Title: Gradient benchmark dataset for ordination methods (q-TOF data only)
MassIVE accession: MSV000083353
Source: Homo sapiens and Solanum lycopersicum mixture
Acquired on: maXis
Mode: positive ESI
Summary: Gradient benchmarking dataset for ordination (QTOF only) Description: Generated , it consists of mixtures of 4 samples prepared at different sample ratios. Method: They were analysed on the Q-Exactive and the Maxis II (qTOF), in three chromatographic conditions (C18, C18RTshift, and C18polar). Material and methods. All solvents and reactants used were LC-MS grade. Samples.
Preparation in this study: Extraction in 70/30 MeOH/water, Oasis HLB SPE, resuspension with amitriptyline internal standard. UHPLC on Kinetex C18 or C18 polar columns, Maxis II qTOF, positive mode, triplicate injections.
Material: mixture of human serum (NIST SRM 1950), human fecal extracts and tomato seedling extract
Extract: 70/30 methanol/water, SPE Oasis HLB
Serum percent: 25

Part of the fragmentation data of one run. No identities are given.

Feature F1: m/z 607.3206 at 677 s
447.2182 6
460.2333 12
461.2348 12
462.2375 7
519.2412 7
547.2717 100
548.2712 34
549.2801 6
575.2664 9
579.2962 9

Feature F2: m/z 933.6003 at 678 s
160.0611 29
277.2223 42
313.2739 100
336.2670 36
351.2376 30
377.1419 32
590.4830 51
655.3300 49
656.3287 38
681.3515 94

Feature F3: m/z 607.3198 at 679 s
459.2186 6
460.2255 10
461.2311 11
505.2229 4
519.2388 5
547.2707 100
548.2731 38
549.2750 7
575.2651 6
579.2969 4

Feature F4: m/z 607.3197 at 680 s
459.2185 5
460.2256 11
461.2339 12
505.2248 6
519.2394 4
547.2707 100
548.2734 37
549.2766 7
575.2651 6
579.2953 5

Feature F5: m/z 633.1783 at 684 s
89.0587 51
137.0639 55
225.0452 61
333.1933 38
357.0769 53
358.0656 38
361.0332 52
518.3727 38
630.2811 100
631.4540 50

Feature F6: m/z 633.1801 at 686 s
223.0634 65
225.0520 41
227.0448 38
285.0100 43
299.0663 58
301.0613 58
355.0687 49
356.0703 47
357.0681 100
358.0665 48

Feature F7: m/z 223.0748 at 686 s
130.9426 18
132.9572 29
169.0360 53
171.0154 20
191.0002 100
192.0022 21
207.0327 94
209.0110 94
210.0119 31
211.0124 15

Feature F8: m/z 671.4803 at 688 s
135.1190 4
137.0616 5
147.1177 4
277.1730 5
335.1837 100
336.1859 15
391.2123 53
392.2106 14
669.4680 4

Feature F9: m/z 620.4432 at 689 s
331.9530 10
393.9698 20
413.9756 14
415.9734 13
455.9888 19
475.9933 21
477.9905 36
540.0059 100
541.0102 9
558.0158 36

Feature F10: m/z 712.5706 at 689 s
133.1009 6
231.2153 15
243.2066 5
248.2358 10
260.2373 100
261.2393 26
278.2459 13
514.4612 9
516.4814 5
532.4684 10

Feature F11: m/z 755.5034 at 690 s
121.1004 20
127.0374 12
184.0762 18
342.2878 15
491.2654 100
491.3685 14
492.2625 51
505.2775 80
506.2908 16
629.4500 31

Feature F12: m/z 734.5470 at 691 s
135.0972 20
137.0614 24
249.1899 25
277.1813 76
278.1824 25
307.2299 30
571.4464 23
589.4526 100
590.4493 22
625.4423 54
